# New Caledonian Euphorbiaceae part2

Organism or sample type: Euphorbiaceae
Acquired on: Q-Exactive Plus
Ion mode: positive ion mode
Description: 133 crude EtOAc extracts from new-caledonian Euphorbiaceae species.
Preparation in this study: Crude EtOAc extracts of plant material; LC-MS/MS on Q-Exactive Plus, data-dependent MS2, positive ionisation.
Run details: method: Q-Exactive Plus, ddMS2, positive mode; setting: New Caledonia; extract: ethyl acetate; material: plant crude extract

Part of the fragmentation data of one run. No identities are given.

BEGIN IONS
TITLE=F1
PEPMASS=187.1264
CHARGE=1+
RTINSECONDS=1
55.055 50
83.086 307
88.022 999
178.916 46
187.127 196
END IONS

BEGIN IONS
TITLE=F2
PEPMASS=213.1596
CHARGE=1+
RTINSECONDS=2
87.875 29
88.076 999
92.086 30
114.055 54
213.159 168
END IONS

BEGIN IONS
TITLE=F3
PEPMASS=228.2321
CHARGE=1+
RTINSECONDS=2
65.033 101
65.036 253
88.076 107
228.232 999
END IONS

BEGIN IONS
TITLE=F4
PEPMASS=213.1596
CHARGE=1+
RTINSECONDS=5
50.090 28
51.480 30
56.110 31
58.588 25
64.319 375
88.076 999
91.584 27
114.055 46
213.161 130
END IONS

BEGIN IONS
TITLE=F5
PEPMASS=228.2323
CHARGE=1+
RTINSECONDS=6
57.071 51
88.076 45
90.052 44
103.057 38
116.107 48
228.232 999
END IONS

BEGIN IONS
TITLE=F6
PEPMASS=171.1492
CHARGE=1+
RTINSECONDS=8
55.055 62
72.045 779
83.086 215
89.071 999
171.149 888
END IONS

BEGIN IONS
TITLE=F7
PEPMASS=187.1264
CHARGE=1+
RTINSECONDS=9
65.917 41
65.921 96
83.086 256
88.022 999
187.126 245
END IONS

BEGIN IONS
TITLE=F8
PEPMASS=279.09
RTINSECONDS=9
57.071 38
71.086 24
149.023 999
150.026 21
201.046 26
219.057 118
279.094 509
END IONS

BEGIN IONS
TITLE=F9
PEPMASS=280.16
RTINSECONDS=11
65.913 29
65.919 46
65.922 67
67.040 29
71.086 65
149.023 999
150.027 147
159.976 29
175.158 29
END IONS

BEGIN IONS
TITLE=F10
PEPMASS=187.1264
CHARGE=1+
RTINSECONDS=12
83.086 264
88.022 999
89.944 42
105.049 55
187.126 247
END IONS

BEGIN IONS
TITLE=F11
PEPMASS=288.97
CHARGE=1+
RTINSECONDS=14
50.028 44
62.945 59
63.976 999
139.006 267
141.003 123
174.962 112
176.958 107
178.213 53
END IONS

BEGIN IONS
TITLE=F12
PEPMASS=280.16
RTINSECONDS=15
57.071 109
65.916 30
65.921 45
65.924 28
71.086 43
149.023 999
150.027 116
201.047 32
219.057 96
END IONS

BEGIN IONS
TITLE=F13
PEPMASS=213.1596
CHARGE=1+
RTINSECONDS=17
54.011 30
88.076 999
103.907 35
210.063 35
213.160 130
END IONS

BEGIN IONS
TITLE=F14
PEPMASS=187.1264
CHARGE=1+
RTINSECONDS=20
83.086 286
88.022 999
94.071 50
158.947 45
187.126 242
END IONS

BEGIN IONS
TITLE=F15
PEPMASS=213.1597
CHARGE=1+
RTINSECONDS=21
83.086 41
86.954 36
88.076 999
114.055 52
213.160 162
END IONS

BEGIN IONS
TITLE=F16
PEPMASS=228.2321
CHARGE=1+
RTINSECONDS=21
64.381 682
85.175 66
88.076 78
89.548 57
96.775 115
159.202 52
170.670 55
228.233 999
END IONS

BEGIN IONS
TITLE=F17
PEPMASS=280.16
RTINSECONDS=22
57.071 50
65.917 31
65.922 55
65.925 39
149.023 999
150.027 127
176.988 28
219.056 54
END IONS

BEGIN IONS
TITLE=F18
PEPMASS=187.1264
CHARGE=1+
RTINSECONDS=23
83.086 364
88.022 999
89.919 60
113.117 60
187.126 225
END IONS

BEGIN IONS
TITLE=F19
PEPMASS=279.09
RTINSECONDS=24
57.071 85
71.086 37
149.023 999
150.027 42
193.180 22
201.047 22
219.057 154
279.093 498
END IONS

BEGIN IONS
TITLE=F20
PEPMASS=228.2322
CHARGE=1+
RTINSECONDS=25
54.818 37
64.383 467
65.714 34
69.592 38
79.642 32
88.076 150
107.319 39
158.644 37
225.490 35
228.232 999
END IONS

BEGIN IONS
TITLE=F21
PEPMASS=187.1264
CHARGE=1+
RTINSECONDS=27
59.930 46
65.942 140
83.086 201
88.022 999
187.126 253
END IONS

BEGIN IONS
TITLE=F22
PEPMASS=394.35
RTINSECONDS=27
54.940 55
57.071 56
149.022 53
150.026 113
238.767 55
292.003 61
394.347 999
END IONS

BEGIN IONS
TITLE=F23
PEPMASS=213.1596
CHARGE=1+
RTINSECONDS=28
83.999 28
88.076 999
114.055 50
204.879 28
213.160 153
END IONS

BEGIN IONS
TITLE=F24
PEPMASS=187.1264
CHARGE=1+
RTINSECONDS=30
83.086 276
88.022 999
120.931 57
187.127 77
END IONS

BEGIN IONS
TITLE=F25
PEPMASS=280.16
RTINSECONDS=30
57.071 32
65.920 50
65.924 67
65.927 35
71.086 40
74.905 29
149.023 999
150.026 154
219.057 53
END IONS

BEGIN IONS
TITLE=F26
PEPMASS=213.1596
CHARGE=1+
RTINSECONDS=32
83.086 49
88.076 999
114.055 49
131.081 36
213.160 161
END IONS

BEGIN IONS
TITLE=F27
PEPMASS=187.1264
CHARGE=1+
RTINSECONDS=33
63.977 867
70.026 44
81.081 51
83.086 316
88.022 999
137.041 41
187.127 234
END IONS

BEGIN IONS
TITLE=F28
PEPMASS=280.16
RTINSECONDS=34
57.071 49
71.086 44
149.023 999
150.027 165
155.861 30
219.057 41
241.823 27
END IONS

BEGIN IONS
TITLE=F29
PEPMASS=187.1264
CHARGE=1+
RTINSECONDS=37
54.973 42
65.094 304
83.086 290
88.022 999
90.967 44
187.126 106
END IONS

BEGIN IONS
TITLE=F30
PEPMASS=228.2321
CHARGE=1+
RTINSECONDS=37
88.076 53
112.038 43
167.808 40
190.160 43
228.233 999
END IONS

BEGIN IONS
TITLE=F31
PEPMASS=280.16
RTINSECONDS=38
57.071 50
65.917 21
65.922 30
65.925 43
71.086 41
149.023 999
150.026 162
219.057 36
231.765 29
261.218 28
END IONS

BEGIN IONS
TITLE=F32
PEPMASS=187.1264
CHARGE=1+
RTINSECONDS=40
54.608 58
65.235 296
65.678 55
67.254 60
83.086 375
88.022 999
187.126 255
END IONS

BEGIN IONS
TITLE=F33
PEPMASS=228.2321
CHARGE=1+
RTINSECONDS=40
60.377 47
64.382 243
64.386 278
64.935 44
72.207 44
81.473 45
88.076 115
94.832 43
96.766 85
228.232 999
END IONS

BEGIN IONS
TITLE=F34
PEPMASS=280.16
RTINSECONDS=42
53.918 31
65.919 32
65.924 76
73.042 34
134.075 46
149.023 999
150.027 176
219.057 61
END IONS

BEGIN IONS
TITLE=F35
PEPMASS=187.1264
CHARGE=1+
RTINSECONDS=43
83.086 260
88.022 999
91.981 37
128.927 40
187.127 176
END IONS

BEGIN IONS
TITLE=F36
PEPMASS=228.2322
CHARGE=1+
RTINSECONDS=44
57.071 47
71.041 41
88.076 50
228.232 999
END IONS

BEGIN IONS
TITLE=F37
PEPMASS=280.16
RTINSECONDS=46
65.919 46
65.923 57
71.086 41
123.982 29
149.023 999
150.027 128
219.057 137
267.002 39
END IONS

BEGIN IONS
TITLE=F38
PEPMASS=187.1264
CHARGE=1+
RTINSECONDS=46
83.086 350
88.022 999
103.880 38
165.852 39
187.126 166
END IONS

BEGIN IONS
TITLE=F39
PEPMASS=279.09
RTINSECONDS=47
57.071 33
71.086 35
149.023 999
150.027 36
201.047 29
219.056 99
279.093 425
END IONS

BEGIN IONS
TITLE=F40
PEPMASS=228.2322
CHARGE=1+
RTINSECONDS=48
57.071 68
76.940 46
88.076 175
98.018 47
228.232 999
END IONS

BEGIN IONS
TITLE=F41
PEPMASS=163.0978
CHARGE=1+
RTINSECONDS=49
54.035 999
55.038 38
81.045 842
82.053 56
95.061 77
113.964 78
121.064 93
121.076 52
122.071 734
123.079 67
136.087 175
140.082 64
146.071 53
163.098 706
END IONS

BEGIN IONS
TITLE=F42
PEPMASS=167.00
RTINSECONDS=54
61.011 248
71.930 120
72.938 103
78.014 246
79.022 566
90.948 176
116.910 171
134.920 999
139.000 156
141.016 101
142.967 356
150.951 124
152.930 249
157.011 671
END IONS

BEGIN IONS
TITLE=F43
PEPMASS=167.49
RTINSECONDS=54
61.011 267
62.991 121
71.930 105
72.938 91
78.014 198
79.022 447
90.948 150
116.909 186
134.920 999
134.956 89
139.000 108
150.951 133
152.930 251
157.011 561
END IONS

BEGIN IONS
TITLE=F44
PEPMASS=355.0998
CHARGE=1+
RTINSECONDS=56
61.011 230
65.920 66
65.923 53
73.047 171
91.058 246
185.043 69
186.037 48
192.039 999
193.046 255
194.049 50
236.842 50
285.009 55
324.082 100
355.098 393
END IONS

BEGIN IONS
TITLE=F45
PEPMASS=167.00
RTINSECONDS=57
61.011 270
71.930 104
78.014 191
79.022 510
90.948 172
116.909 170
120.081 137
134.920 999
139.000 154
141.016 125
142.967 333
149.023 102
152.930 245
157.011 793
END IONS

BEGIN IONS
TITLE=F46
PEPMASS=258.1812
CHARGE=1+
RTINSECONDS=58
72.081 29
96.081 130
100.076 68
111.044 48
114.092 999
115.095 120
128.071 124
131.118 70
152.950 25
178.123 24
206.117 75
213.160 34
224.128 72
241.154 34
END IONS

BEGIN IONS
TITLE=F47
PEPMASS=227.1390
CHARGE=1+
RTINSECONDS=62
69.071 120
71.086 93
72.081 107
86.061 68
96.081 260
97.065 86
114.055 203
114.092 999
115.095 47
126.055 71
167.003 143
182.118 83
200.128 45
210.112 88
END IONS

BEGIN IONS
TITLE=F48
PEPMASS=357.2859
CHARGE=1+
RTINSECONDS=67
96.081 145
113.108 58
114.092 957
131.118 327
209.165 258
226.191 87
227.175 999
228.179 109
244.202 559
322.248 128
339.275 136
340.258 327
341.263 57
357.286 467
END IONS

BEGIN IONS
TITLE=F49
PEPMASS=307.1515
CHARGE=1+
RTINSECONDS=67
61.011 58
79.022 25
122.857 14
124.158 13
134.955 19
150.951 86
196.957 14
229.929 22
248.931 16
307.151 999
END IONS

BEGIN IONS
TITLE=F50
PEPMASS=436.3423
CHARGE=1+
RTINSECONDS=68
71.086 93
118.136 60
149.023 999
248.967 67
434.211 61
END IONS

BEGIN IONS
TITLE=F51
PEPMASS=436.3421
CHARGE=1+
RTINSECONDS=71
71.086 104
149.023 999
204.960 52
260.142 63
END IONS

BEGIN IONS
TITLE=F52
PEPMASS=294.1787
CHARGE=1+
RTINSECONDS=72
61.011 6
65.923 5
79.022 12
216.978 24
234.988 120
294.178 999
END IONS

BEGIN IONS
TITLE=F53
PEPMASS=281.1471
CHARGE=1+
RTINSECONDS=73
61.011 6
78.014 6
149.023 6
150.026 7
153.100 203
154.103 6
200.201 7
221.897 7
263.127 8
281.147 999
END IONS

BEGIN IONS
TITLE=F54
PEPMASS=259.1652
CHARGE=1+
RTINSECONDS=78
96.081 45
100.076 126
111.044 56
114.092 999
115.095 54
128.071 85
132.102 24
152.951 22
214.144 102
END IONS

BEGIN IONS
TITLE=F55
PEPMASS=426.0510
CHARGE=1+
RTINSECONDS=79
123.045 109
205.966 37
217.991 54
223.977 397
237.956 581
241.987 184
246.993 999
247.994 129
265.003 96
314.995 261
316.002 141
334.013 71
343.998 789
345.001 152
END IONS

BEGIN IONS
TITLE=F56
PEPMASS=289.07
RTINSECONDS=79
123.044 999
124.048 38
124.052 33
139.039 459
145.029 32
151.039 56
163.039 338
164.042 25
167.034 30
187.039 35
197.059 21
205.050 71
243.065 21
245.045 52
END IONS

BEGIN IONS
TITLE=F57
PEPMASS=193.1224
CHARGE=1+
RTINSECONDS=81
57.034 159
81.070 335
83.050 171
105.070 126
109.065 905
119.086 382
123.081 144
135.081 227
137.096 209
147.117 333
151.112 431
160.088 206
175.112 981
193.122 999
END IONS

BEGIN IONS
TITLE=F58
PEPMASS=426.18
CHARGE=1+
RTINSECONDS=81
185.042 14
203.053 96
204.057 9
246.992 26
395.169 29
396.171 12
407.170 12
426.181 999
END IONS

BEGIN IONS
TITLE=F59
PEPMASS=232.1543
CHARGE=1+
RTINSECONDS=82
55.055 55
69.070 37
83.050 23
96.081 44
101.060 52
114.092 999
115.076 35
115.095 52
132.102 185
214.144 262
215.146 34
END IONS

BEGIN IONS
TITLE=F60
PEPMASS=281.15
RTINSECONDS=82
78.014 23
79.022 39
111.044 41
145.102 29
161.096 51
189.091 39
200.201 56
206.055 46
235.142 999
236.125 42
236.145 87
253.153 84
254.136 168
281.147 392
END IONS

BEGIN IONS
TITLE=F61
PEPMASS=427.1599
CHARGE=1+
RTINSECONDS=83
69.034 529
95.050 580
111.044 933
121.065 512
133.065 473
137.060 750
153.055 475
161.060 748
173.096 700
183.080 532
185.096 452
201.091 999
229.086 689
247.096 522
END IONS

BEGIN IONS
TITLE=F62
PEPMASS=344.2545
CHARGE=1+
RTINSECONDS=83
89.060 32
96.081 57
114.092 999
115.095 46
131.118 189
214.144 37
227.175 327
228.159 118
228.179 27
244.202 129
326.244 153
327.225 112
328.230 20
END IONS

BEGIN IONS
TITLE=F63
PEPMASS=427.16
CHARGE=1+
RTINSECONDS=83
69.034 651
95.050 646
109.065 445
111.044 978
121.065 560
123.044 461
137.060 716
159.080 433
161.060 897
173.096 754
185.096 438
201.091 999
229.086 701
247.096 438
END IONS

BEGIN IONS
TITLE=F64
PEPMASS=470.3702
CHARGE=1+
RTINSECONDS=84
96.081 195
114.092 999
131.118 184
209.165 417
226.191 189
227.175 889
244.202 494
322.249 346
339.275 144
340.259 485
357.286 572
452.360 221
453.344 251
470.370 512
END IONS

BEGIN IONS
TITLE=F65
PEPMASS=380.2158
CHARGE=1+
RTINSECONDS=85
266.184 999
267.187 107
380.215 367
END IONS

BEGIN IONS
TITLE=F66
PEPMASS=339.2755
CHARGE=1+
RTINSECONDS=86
69.070 12
96.081 102
113.108 23
114.092 278
115.095 11
131.118 25
209.165 48
210.112 9
226.191 32
227.175 129
228.179 12
322.246 10
339.275 999
END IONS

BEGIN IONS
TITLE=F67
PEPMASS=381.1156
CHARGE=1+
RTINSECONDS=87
65.925 22
235.141 48
254.135 21
266.184 154
287.089 999
288.092 121
294.177 27
301.103 28
319.115 339
320.118 52
337.127 47
353.119 27
363.104 21
381.116 508
END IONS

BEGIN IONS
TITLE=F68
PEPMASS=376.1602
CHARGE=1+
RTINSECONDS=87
109.065 208
137.060 279
145.049 926
151.112 173
155.070 691
165.055 151
175.075 169
189.091 194
193.086 153
207.102 433
217.086 290
235.096 194
263.091 283
295.117 999
END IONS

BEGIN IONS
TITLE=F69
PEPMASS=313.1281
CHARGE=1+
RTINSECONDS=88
121.065 361
135.081 345
145.101 711
149.096 347
161.096 353
163.075 677
163.112 504
173.096 845
179.107 534
180.114 702
189.091 734
191.106 771
217.086 604
219.101 999
END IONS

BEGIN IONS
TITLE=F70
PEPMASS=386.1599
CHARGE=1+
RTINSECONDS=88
70.066 999
71.069 27
114.092 20
123.044 103
147.044 51
165.055 88
177.055 399
178.059 33
329.102 94
END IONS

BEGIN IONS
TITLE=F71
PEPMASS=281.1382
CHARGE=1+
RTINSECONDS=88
81.070 380
85.029 348
109.065 999
121.065 493
121.101 721
131.086 609
147.080 478
159.080 351
173.133 387
175.075 350
189.128 437
217.122 534
235.132 381
281.138 505
END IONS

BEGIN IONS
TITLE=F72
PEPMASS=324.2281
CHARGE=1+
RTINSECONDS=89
98.060 117
110.060 80
114.092 578
131.118 167
152.107 999
153.110 66
166.123 96
176.107 386
193.134 116
194.118 901
195.121 101
228.928 42
245.930 39
246.939 32
END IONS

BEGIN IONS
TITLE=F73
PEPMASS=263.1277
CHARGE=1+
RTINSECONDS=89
81.070 207
109.065 240
131.086 526
147.081 380
159.080 757
161.096 735
173.096 315
175.075 308
185.096 229
187.112 999
189.127 459
199.111 453
217.122 279
263.127 536
END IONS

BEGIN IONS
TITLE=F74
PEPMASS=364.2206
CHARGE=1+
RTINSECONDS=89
292.199 29
346.210 879
347.213 175
364.220 999
END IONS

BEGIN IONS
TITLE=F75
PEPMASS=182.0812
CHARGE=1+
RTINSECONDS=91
81.070 259
95.049 146
108.081 379
113.964 234
114.948 138
123.044 143
125.060 361
126.055 296
126.091 226
136.076 912
154.086 246
155.975 327
164.070 999
182.081 821
END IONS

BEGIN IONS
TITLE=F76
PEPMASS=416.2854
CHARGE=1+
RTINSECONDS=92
73.065 25
89.060 999
90.064 26
110.851 21
114.092 39
117.139 25
133.086 368
177.113 38
191.787 21
268.701 23
END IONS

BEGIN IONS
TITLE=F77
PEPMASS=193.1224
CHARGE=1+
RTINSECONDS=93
57.034 138
81.070 280
83.050 167
105.070 119
109.065 811
119.086 350
133.101 120
135.080 206
137.096 207
147.117 302
151.112 403
160.088 174
175.112 975
193.122 999
END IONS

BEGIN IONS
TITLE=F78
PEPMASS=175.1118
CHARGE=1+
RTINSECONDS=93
69.034 17
105.070 27
106.992 16
119.086 120
125.003 28
133.101 49
134.956 27
142.078 20
147.081 24
147.117 134
148.120 18
157.101 40
160.088 203
175.112 999
END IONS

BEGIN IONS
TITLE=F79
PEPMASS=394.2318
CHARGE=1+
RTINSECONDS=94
266.184 273
267.186 29
376.218 9
377.203 14
394.231 999
END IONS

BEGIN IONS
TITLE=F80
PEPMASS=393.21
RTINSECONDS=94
71.086 24
149.023 129
150.027 67
266.184 810
376.220 29
377.204 42
393.209 999
END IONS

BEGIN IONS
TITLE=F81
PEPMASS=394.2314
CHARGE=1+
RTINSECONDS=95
65.924 8
266.184 380
267.187 97
377.208 16
378.237 24
394.231 999
END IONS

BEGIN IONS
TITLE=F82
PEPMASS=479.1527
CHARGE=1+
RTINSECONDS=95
65.927 24
185.042 174
317.100 67
371.110 438
372.113 60
403.135 23
417.109 67
417.161 142
433.146 155
435.163 57
447.127 22
461.141 941
462.145 171
479.152 999
END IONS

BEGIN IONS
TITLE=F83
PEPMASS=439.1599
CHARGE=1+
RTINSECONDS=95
59.050 279
69.034 582
83.050 345
111.044 748
137.060 225
149.060 373
161.059 256
177.055 414
189.055 229
191.070 251
191.107 531
219.065 232
239.107 252
375.107 999
END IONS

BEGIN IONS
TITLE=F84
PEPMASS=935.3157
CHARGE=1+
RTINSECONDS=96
185.042 37
317.099 23
371.110 79
417.155 45
433.147 25
435.163 20
461.142 252
462.145 42
479.152 999
480.155 165
END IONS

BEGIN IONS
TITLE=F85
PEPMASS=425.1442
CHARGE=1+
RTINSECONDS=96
69.034 610
75.045 420
111.044 999
135.044 418
177.054 417
185.096 442
197.096 545
201.091 382
213.091 686
225.091 394
227.106 387
229.086 390
237.093 404
241.086 549
END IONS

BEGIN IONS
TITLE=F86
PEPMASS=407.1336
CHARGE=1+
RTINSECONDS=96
69.034 668
83.013 265
83.050 488
97.029 233
111.044 999
135.081 191
137.060 263
149.060 247
163.075 264
177.055 258
189.055 218
191.070 255
219.065 329
375.108 556
END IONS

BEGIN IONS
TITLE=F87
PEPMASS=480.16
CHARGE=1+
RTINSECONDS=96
185.042 213
317.100 93
371.110 436
372.113 165
417.113 105
417.153 111
433.149 116
434.148 34
435.162 60
447.128 52
461.142 999
462.145 413
463.147 56
480.156 430
END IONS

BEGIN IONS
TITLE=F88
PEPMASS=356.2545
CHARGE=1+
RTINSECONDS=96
85.065 127
96.081 69
113.060 99
113.108 27
114.092 999
115.095 48
131.118 121
190.123 55
207.149 25
208.133 210
209.137 21
226.191 24
227.175 138
244.202 60
END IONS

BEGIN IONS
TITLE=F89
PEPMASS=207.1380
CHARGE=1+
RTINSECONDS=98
67.055 120
85.065 116
95.086 999
105.070 112
107.086 193
119.086 264
121.101 173
123.081 760
147.117 194
149.096 610
161.132 277
165.127 136
189.127 292
207.138 306
END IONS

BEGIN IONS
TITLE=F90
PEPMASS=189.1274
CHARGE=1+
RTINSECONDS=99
69.034 67
105.070 127
119.086 261
131.085 62
133.101 105
144.947 58
147.080 177
147.117 353
156.093 67
161.096 89
161.132 245
171.117 170
174.104 225
189.127 999
END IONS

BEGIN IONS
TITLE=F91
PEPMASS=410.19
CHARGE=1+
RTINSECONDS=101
185.042 18
203.052 118
204.056 18
410.186 999
END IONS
